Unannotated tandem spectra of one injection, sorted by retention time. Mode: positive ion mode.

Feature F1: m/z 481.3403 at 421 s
86.1002:11 104.1118:29 109.1081:6 121.1055:5 125.0045:19 147.1206:6 149.1008:18 161.1388:6 163.1540:6 165.0943:23 181.0301:5 184.0772:39 187.0404:48 189.1300:7 205.1272:6 219.1407:6 224.0952:14 231.1427:5 236.0757:11 240.1012:13 293.2763:5 317.2480:100 318.2503:33 463.3207:7 479.2729:8 479.3175:11

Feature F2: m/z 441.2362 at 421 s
85.0328:10 93.0741:11 95.0916:13 107.0897:19 109.1051:11 121.1050:14 135.1215:21 137.1365:14 149.0999:100 149.1367:13 150.1059:9 151.0802:13 159.1203:26 161.1360:9 165.0941:21 173.1312:12 175.1490:10 181.0826:10 189.1314:78 190.1355:12 201.1016:15 201.1280:12 201.1660:10 213.1342:10 215.1430:11 230.1228:12 257.0814:11 383.1871:16

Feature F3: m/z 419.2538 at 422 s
93.0744:6 95.0910:10 107.0906:7 123.1215:11 133.1058:8 145.1047:6 149.0995:6 151.0794:9 151.1169:7 154.0666:7 161.1359:6 169.0903:7 181.0911:9 182.0609:8 191.0756:5 195.1068:7 197.0844:100 198.0869:16 203.1093:6 209.0825:5 219.1028:9 223.1013:6 231.1039:16 235.1001:14 237.1153:7 263.1312:8 383.3301:5 399.3242:5

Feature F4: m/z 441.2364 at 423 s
81.0758:10 93.0743:10 95.0900:16 105.0759:7 107.0890:13 109.1050:14 119.0878:10 133.1055:19 147.1206:8 149.1008:100 149.1365:8 150.1030:7 151.0822:11 159.1199:15 161.1360:8 165.0928:10 174.1087:8 175.1172:15 175.1472:8 187.1198:7 187.1524:10 189.0922:7 189.1304:55 201.0998:12 203.1463:21 229.1627:7 257.0796:8 423.3258:8

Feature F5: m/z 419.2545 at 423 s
81.0760:9 93.0751:7 95.0905:15 109.1058:7 119.0895:6 121.1046:8 123.1220:10 133.1051:8 135.1212:9 147.1199:7 151.0789:7 151.1173:7 161.1370:7 169.0915:6 175.1508:8 181.0892:8 182.0601:6 195.1064:6 197.0846:100 198.0855:8 199.0836:6 205.0898:6 215.1822:6 219.1036:11 231.1052:18 235.0982:10 251.1331:6 399.3285:10

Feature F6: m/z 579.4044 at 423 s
103.0806:9 123.1202:11 131.0749:63 135.1223:10 141.0226:66 147.1213:11 149.1376:11 159.0327:14 161.1383:9 175.1500:10 179.1834:11 187.1523:13 189.1688:8 201.1671:8 203.1826:11 230.1210:10 241.1967:18 255.2134:23 259.1402:9 259.2108:17 367.3384:100 368.3408:48 369.3533:11 385.3490:50 386.3528:17 456.3376:9 548.3528:30 577.3630:18

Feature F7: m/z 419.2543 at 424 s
81.0753:23 95.0897:31 107.0910:27 109.1059:22 119.0890:13 123.1208:28 131.0885:14 133.1062:24 135.1201:31 147.1204:45 149.1356:34 151.0785:14 159.1201:15 161.1380:46 163.1527:21 175.1518:35 181.0884:16 189.1667:23 195.1036:13 197.0838:100 201.1671:22 215.1839:35 229.1979:17 231.1051:18 243.2149:20 317.2468:14 399.3293:74 400.3276:23

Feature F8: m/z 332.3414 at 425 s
91.0593:75 92.0629:8 121.1073:4 240.2718:100 241.2756:16

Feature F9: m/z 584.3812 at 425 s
89.0659:11 103.0458:4 103.0801:15 117.0953:10 121.1061:4 131.0752:81 132.0804:4 133.0897:7 141.0219:11 147.1210:4 175.1368:9 193.1189:4 201.1002:8 217.2030:4 230.1222:6 233.1725:4 259.1381:7 327.1787:6 369.3502:7 377.2246:5 385.2210:6 457.3344:4 519.3338:4 548.3570:100 548.8563:64 549.3603:31 549.8557:8 581.3362:4

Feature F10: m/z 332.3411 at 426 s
91.0589:62 92.0649:5 109.1059:3 119.0884:4 240.2243:3 240.2719:100 241.2780:13

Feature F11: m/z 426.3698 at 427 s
85.0338:100 95.0912:11 107.0897:8 109.1042:7 119.0900:11 121.1056:23 123.1214:9 133.1050:11 135.0851:12 135.1222:15 144.1072:9 145.1047:7 149.0971:13 149.1376:11 151.0790:14 151.1144:8 159.1204:8 161.1375:14 163.1531:8 175.1158:22 175.1524:10 189.1291:12 189.1668:9 191.1033:7 203.1830:8 265.2526:6 367.2870:7 371.2967:24

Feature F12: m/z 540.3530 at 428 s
103.0417:16 103.0795:8 117.0950:44 131.0743:55 132.0785:10 175.1352:20 194.1070:10 201.1015:13 230.1181:8 233.1792:8 361.1851:12 385.2289:10 419.2204:16 477.2668:8 501.2962:9 504.3306:100 504.8299:64 505.3304:29 505.8380:9 511.3371:17 511.8365:9

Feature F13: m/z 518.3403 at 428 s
103.0435:9 103.0792:14 115.0800:10 117.0950:22 131.0739:58 135.1234:6 175.1373:18 181.0841:11 201.1031:7 230.1195:10 313.2004:7 317.1835:9 375.2012:13 389.2543:8 473.2950:11 482.3150:100 482.8175:44 483.3155:13 489.8242:9 491.3016:20 492.3011:7 515.2793:13 515.3704:35 516.3261:6 516.3704:18

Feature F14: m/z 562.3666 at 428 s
103.0444:18 103.0786:18 109.1064:10 117.0938:36 131.0746:68 133.1070:8 157.1074:9 157.1271:10 161.1379:13 175.1370:23 201.0971:15 230.1218:9 233.1777:14 289.1292:11 347.1725:8 371.2419:11 429.2865:13 463.2514:10 521.2920:10 526.3405:100 526.8398:76 527.3429:23 533.3493:19 533.8525:14 545.3632:8 559.3472:9 560.3702:11

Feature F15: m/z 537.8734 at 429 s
99.0866:13 103.0443:22 117.0939:50 131.0757:47 157.1234:12 165.0927:9 175.1368:42 184.0784:32 201.1007:20 230.1203:12 233.1802:17 331.2079:9 361.1832:25 419.2286:16 429.2823:9 447.2915:11 477.2704:23 504.3279:100 504.8265:49 505.3290:15 511.3365:19 535.2944:12 535.3256:21 536.3586:12

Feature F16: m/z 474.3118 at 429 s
81.0763:7 85.0706:6 107.0896:11 119.0895:9 121.1051:6 131.0756:26 135.1193:5 139.0266:11 147.1200:7 149.0999:12 165.0943:14 173.1363:5 174.0909:6 180.0752:6 181.0826:9 189.1307:12 194.1120:7 201.0116:10 201.0994:11 205.1270:6 223.1324:8 230.1184:25 259.1423:12 289.1414:6 438.2896:100 438.7918:85 439.2905:21 447.2947:5

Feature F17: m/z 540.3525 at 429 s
87.0508:17 99.0838:21 103.0447:18 117.0951:80 131.0749:28 175.1350:57 233.1773:17 303.1454:24 314.2074:15 331.2134:18 361.1837:30 371.2454:16 389.2563:17 419.2299:41 447.2864:22 477.2713:20 504.3283:100 504.8330:43 505.3315:26 511.3345:63 511.8388:29 535.3173:24 536.3167:18

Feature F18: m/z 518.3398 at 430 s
117.0960:76 131.0736:54 137.1104:17 175.1380:49 184.0764:47 371.2114:17 371.2370:27 375.1992:34 403.2824:16 433.2387:43 447.2921:20 473.2950:28 482.3143:100 482.8202:65 489.3207:58 489.8304:25 490.3297:16 491.2961:57 515.2748:32 515.3727:85 516.3370:35 516.3724:52

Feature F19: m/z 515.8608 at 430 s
99.0877:16 117.0951:93 131.0749:69 135.1223:18 174.0919:15 175.1367:56 176.1399:17 233.1773:43 255.1538:17 317.1561:27 375.1994:30 433.2375:29 473.2916:18 482.3163:100 482.8157:37 483.3144:26 489.3232:48 489.8264:40 491.2979:29 492.2969:15 513.3123:34 513.3522:49 514.2597:57 514.3602:44

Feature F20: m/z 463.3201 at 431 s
123.0828:4 131.0743:23 132.0825:4 133.1078:4 135.1216:3 147.1218:5 149.1020:8 151.0794:100 152.0850:11 161.1324:4 165.0928:8 175.1392:4 177.0932:4 191.1099:16 203.1477:4 205.1234:9 327.1850:4 345.1906:6 380.2666:3 389.2483:5 403.2352:6 425.3432:4 460.3358:7 461.2729:8 461.3437:4

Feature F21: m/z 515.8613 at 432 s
87.0503:13 97.0713:16 103.0442:19 108.0915:15 117.0962:70 131.0749:18 133.1091:13 157.1275:12 175.1361:35 216.1054:15 255.1583:14 313.2007:30 317.1554:18 331.2112:15 371.2381:15 375.1991:49 421.3098:12 433.2436:32 445.2174:12 482.3134:29 482.8165:26 489.3240:37 489.8262:17 491.2904:29 513.3162:39 513.3555:53 514.2592:100 514.3385:26

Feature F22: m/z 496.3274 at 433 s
70.0736:27 86.1025:37 87.0480:46 109.1058:49 116.0756:100 117.0951:64 131.0705:25 165.0950:27 173.1365:25 175.1330:44 184.0765:73 331.1706:48 389.2625:31 447.2607:25 460.3033:46 467.3081:94 467.8098:71 493.2913:49 494.3460:45

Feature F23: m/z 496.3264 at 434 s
81.0763:15 86.1014:34 87.0505:16 95.0918:16 98.9891:25 99.0857:16 116.0749:100 117.0974:38 123.1202:22 131.0762:16 137.1365:17 155.0141:48 159.1214:20 165.0955:18 175.1381:23 184.0756:53 229.1557:15 313.2038:18 331.1758:34 331.2654:17 345.2472:29 389.2206:25 460.3015:19 467.3134:69 467.8127:37 493.3028:33 494.1776:15 494.3490:21

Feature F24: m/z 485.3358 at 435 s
115.0793:14 117.0600:21 117.0949:19 135.1217:16 147.1198:16 149.1012:38 150.1032:23 151.0804:13 331.1743:26 341.3091:63 342.3098:21 371.2074:14 389.2156:41 389.2477:15 390.2309:15 413.3317:14 422.3371:32 422.8336:22 431.8416:28 447.2600:55 459.3210:21 482.3303:72 483.3401:100

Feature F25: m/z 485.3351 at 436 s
117.0604:15 117.0958:18 131.0744:21 145.1073:16 147.1197:19 149.1010:34 149.1362:15 165.0930:29 207.1024:18 307.1641:24 341.3075:76 342.3144:27 389.2129:39 390.2300:16 413.8281:20 422.3349:59 431.3246:21 431.8344:19 447.2624:44 464.2854:18 482.3318:100 483.2751:20 483.3389:74 485.3324:46

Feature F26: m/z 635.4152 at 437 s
103.0801:17 117.0954:10 131.0744:100 132.0790:9 161.1342:6 175.1355:9 189.1163:13 201.0990:7 230.1210:10 233.1805:6 247.1625:6 259.1427:12 283.1823:5 327.1854:8 367.3359:8 393.2385:5 403.2306:7 422.2498:6 443.2616:7 577.3558:8 599.3100:6 599.3892:91 599.8953:84 600.3931:27 600.8880:10 632.3613:5 632.4597:5 633.4213:7

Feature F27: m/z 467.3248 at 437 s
81.0769:6 133.1034:7 149.1005:16 151.0797:41 176.1170:10 194.1271:9 242.1402:7 317.2485:100 318.2519:18 413.3446:6 464.3048:12 465.2404:5 465.3004:33

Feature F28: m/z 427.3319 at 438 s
81.0742:2 95.0901:3 107.0908:3 109.1043:4 119.0892:3 121.1056:3 123.0850:4 123.1209:3 133.1061:3 135.0855:3 135.1228:5 147.1216:3 149.1011:7 149.1372:3 151.0793:100 152.0833:11 159.1193:2 163.0793:2 165.0947:3 175.1151:5 177.0936:5 189.1306:2 191.1097:19 192.1151:3 203.1129:2 205.1259:7 339.2238:6 357.2321:4

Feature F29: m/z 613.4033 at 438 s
89.0651:5 103.0796:10 115.0789:6 117.0958:19 131.0748:73 132.0762:8 133.0898:6 163.1555:4 175.1364:11 189.1169:10 230.1199:12 242.1455:5 247.1521:4 319.1757:4 327.1801:9 403.2345:6 501.2950:5 577.3758:100 577.8785:62 578.3768:34 578.8776:9 609.3805:5 610.3500:7 610.4779:4

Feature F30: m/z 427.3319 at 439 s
95.0912:2 107.0915:2 109.1057:4 119.0903:2 121.1057:3 123.0854:3 123.1210:3 133.1057:3 135.0847:3 135.1199:4 147.1220:2 149.0996:4 149.1360:3 151.0795:100 152.0833:12 153.1311:3 165.0945:7 166.0975:2 175.1164:2 177.0942:5 191.1103:19 192.1144:4 203.1096:2 205.1259:10 217.1267:2 219.1410:2 339.2232:6 357.2345:4

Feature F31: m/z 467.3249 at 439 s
133.1040:5 149.1004:48 150.1042:5 151.0814:18 152.0841:5 189.1710:5 194.1334:8 233.1418:5 317.2483:100 318.2562:14 381.2399:5 465.2968:75

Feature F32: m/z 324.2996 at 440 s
62.0664:13 67.0595:13 69.0767:9 79.0585:15 81.0755:64 83.0906:14 91.0597:19 93.0754:27 95.0906:100 97.1053:9 105.0750:22 107.0904:18 109.1057:62 119.0900:15 121.1055:19 123.1214:18 133.1053:19 135.1210:15 137.1369:7 147.1197:20 149.1359:15 151.1522:7 161.1342:8 163.1514:12 245.2307:12 263.2402:13 306.2819:87 307.2676:34

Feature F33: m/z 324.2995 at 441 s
62.0674:18 67.0602:29 69.0763:7 79.0596:21 81.0752:79 83.0906:16 91.0586:15 93.0745:35 95.0904:100 97.0700:7 98.0654:8 105.0492:7 105.0737:18 107.0901:24 109.1060:46 119.0900:14 121.1057:22 123.1216:23 133.1059:29 135.1212:12 147.1208:16 149.1378:10 161.1357:11 163.1529:9 175.1522:8 263.2387:10 306.2812:78 307.2693:24

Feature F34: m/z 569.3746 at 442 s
87.0504:18 99.0828:14 103.0441:20 103.0801:26 117.0957:85 131.0738:82 151.0814:14 157.1264:29 165.0968:19 175.1368:72 233.1775:29 303.1428:16 313.2041:18 331.2128:15 361.1857:22 389.2497:22 419.2258:18 477.2705:15 533.3494:100 533.8466:76 534.3550:30 535.3128:16 540.3633:46 540.8604:18

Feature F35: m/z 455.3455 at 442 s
95.0894:14 105.0747:11 109.1052:12 115.0408:100 119.0870:12 121.1045:13 135.1206:14 147.1204:11 149.1349:9 151.0804:17 167.1087:14 173.1393:10 199.1466:11 201.1656:9 242.1467:10 363.2878:12 364.2944:10 453.2584:16 453.3090:23

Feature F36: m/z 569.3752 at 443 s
103.0427:44 108.0914:20 117.0955:100 118.0972:21 131.0744:68 132.0780:18 147.0679:18 165.0943:43 175.0789:21 175.1365:81 205.1110:24 233.1788:47 255.1613:28 313.1963:20 331.2115:22 361.1844:76 371.2426:26 389.2471:23 419.2254:41 477.2649:37 533.3496:63 533.8539:65 534.3489:23 535.3080:26 540.3583:85 540.8576:32 541.3663:36

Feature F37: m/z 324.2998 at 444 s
62.0666:2 67.0601:5 69.0759:3 79.0594:3 81.0751:12 83.0898:2 91.0603:4 93.0746:5 95.0903:16 105.0728:3 107.0897:5 109.1052:8 119.0897:3 121.1050:4 123.1201:2 133.1049:5 135.1218:3 147.1205:6 149.1366:3 151.1532:2 161.1386:3 184.2100:10 186.2251:100 187.2294:6 189.1653:2 263.2423:3 306.2838:11 307.2686:4

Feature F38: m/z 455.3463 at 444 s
81.0743:13 107.0901:11 109.1058:15 115.0404:100 121.1088:12 123.1194:8 131.0073:9 135.1220:8 137.1355:8 147.1230:13 149.1371:13 151.0813:8 191.1110:11 213.1616:8 363.2891:23 453.2593:15

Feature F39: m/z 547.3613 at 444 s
99.0852:29 103.0443:58 104.1105:24 115.0792:20 117.0956:100 131.0766:30 157.1275:20 175.1364:66 184.0780:53 233.1746:32 236.0766:50 313.1983:19 317.1634:27 375.2025:72 389.2484:19 433.2436:39 487.2823:76 488.2869:26 491.2849:45 505.3239:23 511.3339:52 511.8430:25 512.3347:24 518.3417:56 518.8446:25 523.3316:80 524.3366:22 545.3510:26

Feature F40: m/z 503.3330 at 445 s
59.0582:3 91.0604:3 117.0751:4 117.0954:3 122.0312:13 131.0734:25 151.1155:3 160.0594:3 164.0421:6 165.0931:3 169.1028:4 192.0488:6 201.0995:4 230.1207:9 313.2009:4 327.1874:5 371.2415:3 389.2542:6 403.2295:7 429.2768:5 461.2700:5 467.2095:4 467.3106:100 467.8142:67 468.3132:24 468.8173:3 500.3809:9 501.3517:14

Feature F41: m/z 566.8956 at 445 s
87.0495:30 103.0440:63 115.0793:25 117.0955:100 131.0745:43 157.1265:26 165.0936:24 175.1357:68 176.1403:23 205.1105:40 233.1778:49 303.1430:37 313.2022:34 331.2066:20 361.1876:69 371.2434:39 389.2505:36 419.2231:80 447.2923:20 475.2604:21 477.2692:73 533.3477:49 533.8395:22 535.3071:47 540.3556:81 540.8640:60 541.3605:19 564.3728:21

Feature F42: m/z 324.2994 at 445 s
62.0658:3 67.0614:5 79.0598:3 81.0759:11 83.0912:2 85.1056:2 91.0574:2 93.0747:5 95.0913:24 105.0755:3 107.0901:4 109.1052:8 119.0902:4 121.1039:4 123.1201:2 133.1067:3 135.1210:3 137.1384:2 147.1208:5 161.1346:3 163.1488:2 175.1499:2 184.2095:14 186.2258:100 187.2269:7 263.2390:2 306.2823:10 307.2673:4

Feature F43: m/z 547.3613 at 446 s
87.0478:18 99.0874:18 103.0422:45 104.1115:50 117.0957:46 131.0782:15 157.1276:15 161.0838:18 175.1369:34 184.0773:100 233.1795:17 236.0788:36 255.1613:18 313.2052:18 317.1572:28 375.2044:28 376.2027:16 389.2508:22 433.2427:35 487.2812:56 491.2899:21 505.3233:16 511.3229:16 518.3466:40 518.8441:22 519.3497:18 523.3292:39 545.3455:17

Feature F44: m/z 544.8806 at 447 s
99.0860:27 103.0433:55 104.1100:29 115.0795:28 117.0962:100 131.0749:54 135.1231:30 146.9856:30 157.1093:30 175.1372:61 233.1786:28 236.0766:45 255.1628:30 313.2026:44 317.1578:43 341.3049:31 375.1982:60 389.2537:30 415.2387:29 433.2425:61 487.2815:91 491.2836:68 511.3427:31 518.3434:67 518.8432:49 523.3322:55 541.3415:29 543.3641:28

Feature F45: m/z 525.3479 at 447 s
86.1014:5 99.0874:2 104.1120:26 105.1157:4 117.0595:2 117.0942:3 125.0051:6 131.0745:2 133.1065:1 135.1193:1 184.0765:100 185.0809:5 258.1120:3 331.1757:1 341.3074:7 342.3181:1 353.3093:2 389.2117:2 447.2665:2 455.3351:2 479.2815:1 489.3236:2 489.8321:2 496.3287:4 496.8369:3 505.3018:2 506.3557:3 507.3579:1

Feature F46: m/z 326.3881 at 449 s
67.0626:2 79.0592:2 81.0742:8 95.0904:7 107.0894:2 109.1044:3 147.1222:2 161.1350:3 184.2093:11 185.2148:4 186.2256:100 187.2279:13 306.2818:4

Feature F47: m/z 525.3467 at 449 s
86.1026:3 104.1118:24 115.0814:1 117.0946:4 125.0046:5 155.0134:2 165.0943:2 175.1364:2 184.0769:100 185.0808:7 186.0803:1 233.1789:2 258.1134:4 313.2010:2 331.1798:3 341.3104:7 354.3067:2 371.2395:2 389.2144:5 389.2542:2 390.2201:2 429.2519:1 447.2561:4 489.3268:1 496.3306:7 496.8377:4 505.3000:2 506.3607:4

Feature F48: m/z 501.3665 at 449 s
117.0584:9 121.1079:10 131.0757:16 149.1369:11 157.1256:15 467.3062:48 467.8137:41 468.3118:13 498.3616:15 499.3275:55 499.3782:100

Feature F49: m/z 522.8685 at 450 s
86.1019:3 87.0462:2 104.1120:19 117.0600:2 117.0950:5 125.0042:4 155.0146:2 175.1385:2 184.0772:100 185.0779:3 203.0979:2 230.0267:2 233.1748:2 258.1114:2 313.1984:2 331.1785:3 341.3115:5 389.2215:3 447.2610:5 487.3282:2 496.3350:12 496.8293:5 503.2849:2 505.2981:4 506.3640:7 519.6638:2 520.3215:2

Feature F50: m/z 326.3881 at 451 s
81.0752:7 95.0913:8 109.1089:5 184.2107:7 186.2262:100 187.2297:8

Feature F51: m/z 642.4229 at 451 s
103.0811:5 117.0957:5 131.0744:17 141.0232:3 165.0952:97 166.0974:7 175.1362:6 189.1152:2 193.1172:2 199.0257:8 201.0993:2 230.1192:2 233.1783:4 341.1247:3 371.2244:2 429.3762:8 469.3658:100 470.3704:23 471.3736:2 501.3045:2 606.3992:17 606.8994:16 607.3984:6 607.9033:3 613.4027:3 613.9120:2 627.3890:3 639.3725:2

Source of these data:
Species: Mus musculus
Instrument: impact
Sample: material: feces; health: healthy; extract: 50% methanol; infection phase: post; latitude and longitude as deposited: 32.84 N, 117.26 W; time: day 21 post-infection; method: LC-MS C18 positive ESI, maXis Impact; treatment: uninfected control
Keywords: Chagas, fecal, Trypanosoma cruzi
